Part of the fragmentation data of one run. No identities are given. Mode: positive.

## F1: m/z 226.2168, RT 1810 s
86.086:56 100.099:58 123.096:14 141.105:29 150.140:9 155.177:4 166.093:64 168.145:17 169.196:3 180.179:3 184.156:5 208.208:12 209.215:9 226.213:100

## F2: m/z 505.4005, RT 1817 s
164.942:7 290.787:9 356.114:8 389.070:7 417.064:9 420.047:16 420.894:13 423.311:9 429.266:10 445.146:37 446.180:17 447.156:37 464.121:9 487.291:69 488.284:58 490.326:7 496.806:100 497.431:65

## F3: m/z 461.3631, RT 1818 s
85.113:41 99.088:43 113.120:5 141.100:77 149.051:8 155.143:63 289.090:100 303.093:86 307.181:39 321.200:28 401.134:7 403.157:11 443.262:8 452.946:6

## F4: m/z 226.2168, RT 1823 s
123.148:14 141.136:51 150.164:16 166.119:100 167.194:62 168.193:29 180.181:5 184.140:10 208.172:20 209.247:14

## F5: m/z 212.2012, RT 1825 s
58.065:4 86.074:100 100.100:58 108.146:4 124.155:5 126.133:8 141.117:42 152.112:34 153.188:20 154.155:15 155.183:5 169.117:10 170.176:6 194.127:16 195.184:9

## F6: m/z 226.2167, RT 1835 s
86.106:90 123.121:12 126.125:4 150.184:14 155.204:7 166.125:100 168.209:19 184.234:6 208.221:24

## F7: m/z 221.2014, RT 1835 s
107.056:4 159.128:8 160.965:51 162.049:38 163.162:22 165.158:13 173.074:5 175.153:24 177.220:11 178.183:5 179.190:19 180.133:6 185.224:6 193.132:11 203.223:100 204.210:37

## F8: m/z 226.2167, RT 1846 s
100.122:47 127.161:4 136.176:3 141.113:27 150.179:8 165.141:3 166.085:60 167.196:36 168.208:14 180.130:3 184.210:3 208.178:13 209.138:6 226.214:100

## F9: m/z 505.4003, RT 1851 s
387.219:7 389.235:12 393.139:8 420.045:22 421.039:10 428.364:8 445.236:60 446.099:10 447.188:60 448.183:20 461.080:25 464.075:8 469.222:9 470.400:9 487.385:73 488.302:53 496.885:100 497.546:47

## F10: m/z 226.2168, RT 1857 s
86.118:68 100.117:100 123.088:15 140.060:9 141.109:37 150.098:15 166.111:97 167.167:54 168.204:27 169.185:5 180.201:5 185.085:4 208.103:14 209.205:10

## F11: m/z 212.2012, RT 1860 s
57.960:5 86.122:100 100.090:53 108.049:4 123.128:13 127.128:5 140.139:6 141.104:42 152.145:29 154.113:14 166.126:6 169.220:5 194.251:11 212.199:58

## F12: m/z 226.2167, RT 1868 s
86.105:87 100.107:86 123.116:18 126.162:5 127.144:5 140.164:6 141.146:52 150.135:14 165.143:5 166.091:100 167.149:60 168.214:20 208.171:24 209.180:10

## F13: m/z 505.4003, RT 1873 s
283.172:5 332.840:4 355.194:6 387.308:6 417.226:5 420.137:5 421.085:6 437.010:4 445.245:17 446.136:5 447.103:19 461.343:4 463.093:6 464.168:8 487.324:32 488.263:27 497.041:72 505.408:100

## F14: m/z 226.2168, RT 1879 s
100.134:73 140.184:6 141.119:37 166.118:100 167.155:43 168.177:19 169.207:9 180.203:6 208.136:23 209.185:10

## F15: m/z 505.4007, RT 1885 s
283.136:6 325.304:6 366.331:7 387.303:12 389.198:8 420.176:9 421.140:16 423.057:7 445.076:30 447.168:30 448.216:7 459.272:7 463.354:7 469.263:6 486.712:7 487.424:41 488.409:56 497.224:100

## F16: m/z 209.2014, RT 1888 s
124.070:19 139.141:42 148.993:63 152.192:61 153.193:9 166.995:28 168.125:3 173.215:3 181.137:3 182.171:68 191.005:65 192.177:39 206.155:7 209.198:100

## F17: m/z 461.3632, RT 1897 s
83.101:9 85.099:35 99.096:40 141.086:85 149.087:8 155.125:58 289.106:100 303.116:93 307.202:38 321.210:22 401.174:6 403.279:10 443.259:8

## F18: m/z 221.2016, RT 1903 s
80.985:5 109.134:10 113.070:5 123.134:12 137.081:10 151.134:13 161.048:31 162.093:34 163.210:9 165.131:22 173.213:8 175.127:46 179.089:18 180.116:9 193.114:16 203.145:100 204.152:59

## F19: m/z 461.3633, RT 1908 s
83.039:6 85.077:40 99.052:44 141.087:81 149.038:12 155.114:64 288.255:6 289.087:100 303.098:88 307.131:38 321.150:36 401.032:8 403.211:12 443.205:10 444.265:4 452.743:9

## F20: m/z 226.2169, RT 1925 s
72.056:5 86.114:42 100.109:50 123.155:12 127.158:4 140.085:4 141.142:28 150.169:11 165.199:4 166.108:68 167.157:42 168.159:16 169.175:6 184.230:4 208.240:12 209.151:8 226.215:100

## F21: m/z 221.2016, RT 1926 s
109.133:4 139.182:4 150.116:7 151.045:5 161.037:46 161.986:50 163.162:15 175.140:31 176.963:5 179.177:11 180.036:9 190.770:7 203.119:100 204.148:63

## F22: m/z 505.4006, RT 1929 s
355.145:4 363.106:3 375.339:3 389.118:4 417.232:3 420.086:5 421.117:5 422.991:6 445.184:19 446.215:8 447.220:15 448.081:3 487.434:23 488.451:25 489.207:4 497.062:74 498.029:3 505.402:100

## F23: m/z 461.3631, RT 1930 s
83.068:8 85.110:42 99.082:43 113.139:7 141.105:79 149.064:8 155.120:67 287.887:5 289.103:100 303.067:82 307.165:38 321.223:33 376.191:4 401.161:9 403.147:9 443.174:9 444.172:6 452.738:6

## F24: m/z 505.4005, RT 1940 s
252.850:10 364.035:10 389.172:10 417.403:12 420.283:9 421.045:12 431.292:11 443.345:12 445.197:51 446.111:22 447.142:42 448.184:13 464.153:11 487.485:85 488.305:30 489.042:13 496.840:100 497.524:48

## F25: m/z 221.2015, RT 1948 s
81.071:4 109.137:6 117.155:7 119.058:4 136.119:24 151.107:4 161.070:33 161.973:25 163.156:20 175.111:25 177.130:6 193.145:5 203.233:100 204.230:61

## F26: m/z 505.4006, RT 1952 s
283.052:7 355.178:5 379.220:5 387.053:6 389.179:8 417.065:5 418.946:4 419.927:5 421.130:11 423.016:5 445.181:27 446.083:14 447.183:21 448.199:8 464.166:6 487.310:39 488.296:31 497.089:100

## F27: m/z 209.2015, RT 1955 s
100.110:10 124.143:19 135.036:3 139.122:34 148.976:49 152.169:40 153.118:16 163.130:5 167.109:29 182.203:65 191.036:60 192.163:32 209.205:100

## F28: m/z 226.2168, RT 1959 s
127.159:4 141.170:32 150.197:6 166.146:77 167.181:36 169.115:8 184.192:5 208.180:11 209.189:9 226.220:100

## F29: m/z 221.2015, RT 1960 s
58.994:6 97.058:7 111.054:13 135.979:18 150.182:8 151.189:6 161.030:35 162.120:51 163.164:25 165.137:15 173.117:13 175.207:35 177.093:21 179.036:24 185.235:10 193.211:17 203.188:100 204.155:66

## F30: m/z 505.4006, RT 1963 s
387.105:5 388.136:4 420.052:12 421.007:11 423.133:5 436.988:4 443.269:4 445.275:9 446.218:11 447.168:13 448.130:8 462.264:4 469.337:6 487.418:27 488.346:21 496.850:65 497.493:19 505.405:100

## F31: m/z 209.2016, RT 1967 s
98.880:5 100.135:30 110.139:6 124.110:33 125.149:5 139.183:52 149.011:94 150.192:4 152.171:72 153.140:14 166.215:19 167.045:48 167.974:7 181.220:4 191.186:100 192.187:33

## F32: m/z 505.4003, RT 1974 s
387.172:11 390.234:8 417.101:10 419.704:13 420.766:10 422.987:10 445.151:40 446.047:11 447.173:46 448.127:20 461.150:15 463.278:9 464.268:11 470.116:15 487.393:53 488.320:56 496.819:100 497.528:48

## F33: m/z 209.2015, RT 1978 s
125.147:6 139.177:55 149.040:84 152.176:68 153.104:19 167.112:50 182.158:79 191.056:100 192.134:39

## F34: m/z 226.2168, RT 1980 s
72.067:6 86.110:66 100.134:70 141.099:45 150.116:11 166.101:100 167.153:46 168.155:15 169.211:8 180.233:4 208.112:14 209.137:13

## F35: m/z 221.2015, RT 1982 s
59.075:6 123.079:9 124.114:5 136.118:8 147.102:11 149.173:6 151.181:7 155.184:8 161.127:38 162.055:62 163.120:39 164.087:7 173.134:11 175.115:38 179.109:17 193.223:16 203.104:100 204.155:85

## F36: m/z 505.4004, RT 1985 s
329.312:5 387.071:10 411.160:4 420.144:8 421.176:12 422.966:6 445.038:21 446.336:5 447.204:14 448.259:5 461.163:4 463.313:5 464.179:5 469.350:6 482.940:5 487.358:32 488.420:30 497.081:100

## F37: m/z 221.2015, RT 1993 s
122.102:5 124.132:11 136.169:11 150.197:7 161.168:54 162.111:36 163.151:13 164.205:8 165.123:9 177.120:10 178.163:5 179.197:12 180.095:9 185.169:11 193.105:18 203.143:100 204.163:55 206.247:9

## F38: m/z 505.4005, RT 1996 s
303.181:6 355.116:6 387.202:6 407.197:6 417.439:10 419.972:5 421.053:10 444.339:6 445.176:23 446.184:24 447.259:27 448.387:7 463.807:13 470.295:7 487.375:39 488.334:35 496.797:100 497.477:43

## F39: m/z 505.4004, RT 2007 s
298.894:7 355.158:8 363.095:8 378.315:9 389.437:8 417.277:10 420.406:16 423.183:8 445.168:49 446.069:15 447.218:34 448.134:13 468.815:8 487.300:39 488.275:36 489.149:7 496.851:100 497.455:42

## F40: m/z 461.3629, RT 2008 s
99.111:45 113.106:7 141.099:79 149.012:10 155.135:64 289.163:100 303.137:90 307.144:43 321.215:29 401.107:8 403.175:9 443.351:12 444.301:4

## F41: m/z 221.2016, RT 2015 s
121.098:5 123.129:5 133.101:6 137.071:4 150.101:8 161.111:21 162.116:31 164.212:8 165.184:17 175.204:10 179.106:12 185.166:11 193.200:15 203.076:100 204.204:50

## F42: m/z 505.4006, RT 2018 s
253.056:7 303.148:6 340.200:5 355.053:5 387.210:6 389.071:9 419.926:12 420.942:15 423.085:8 429.473:6 431.225:5 445.174:21 446.412:17 447.183:19 470.082:6 487.316:20 488.300:37 497.077:100

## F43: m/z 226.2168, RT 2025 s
72.081:6 86.085:54 100.111:71 123.161:12 141.133:36 150.184:11 155.155:5 166.093:100 167.171:46 168.192:18 208.118:18 209.263:7

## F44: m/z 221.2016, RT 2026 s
106.963:5 109.091:8 133.137:25 135.996:7 150.198:24 161.142:27 162.016:49 163.107:17 164.163:8 165.207:14 173.185:10 176.131:8 177.058:8 179.038:29 180.234:7 193.150:17 203.111:100 204.141:85

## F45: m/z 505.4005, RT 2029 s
355.040:6 362.954:6 375.337:6 387.207:7 417.173:5 420.107:7 421.112:13 423.178:8 443.290:9 445.271:27 446.176:7 447.241:40 448.273:8 464.148:6 469.550:7 487.389:45 488.302:37 496.962:100

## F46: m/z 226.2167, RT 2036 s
86.117:75 100.104:66 123.126:11 140.064:7 141.097:32 166.115:100 167.166:50 168.154:16 169.145:7 184.179:7 208.211:23

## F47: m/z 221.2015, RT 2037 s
93.059:5 95.129:7 108.079:7 121.096:5 133.048:17 137.120:5 150.057:9 161.104:16 161.971:36 163.090:37 165.129:15 173.075:6 175.083:33 177.071:8 178.875:21 193.045:8 203.044:100 204.240:73

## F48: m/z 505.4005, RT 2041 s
320.320:6 355.017:6 371.148:5 375.174:7 388.148:6 420.167:9 421.017:10 423.059:7 443.123:5 445.163:15 446.230:10 447.298:18 448.026:9 463.160:5 469.275:7 487.325:24 488.262:23 497.072:100

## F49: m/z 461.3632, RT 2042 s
83.119:8 85.117:40 99.083:45 141.110:78 149.111:9 155.110:68 289.077:100 303.122:90 307.176:36 321.310:34 401.232:12 403.096:16 443.341:9 444.283:5 452.866:7 461.359:33

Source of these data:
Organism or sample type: Homo sapiens
Acquired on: LTQ Velos ETD
Method: LC-MS/MS lipidomics, positive mode
Material: cerebrospinal fluid
Clinical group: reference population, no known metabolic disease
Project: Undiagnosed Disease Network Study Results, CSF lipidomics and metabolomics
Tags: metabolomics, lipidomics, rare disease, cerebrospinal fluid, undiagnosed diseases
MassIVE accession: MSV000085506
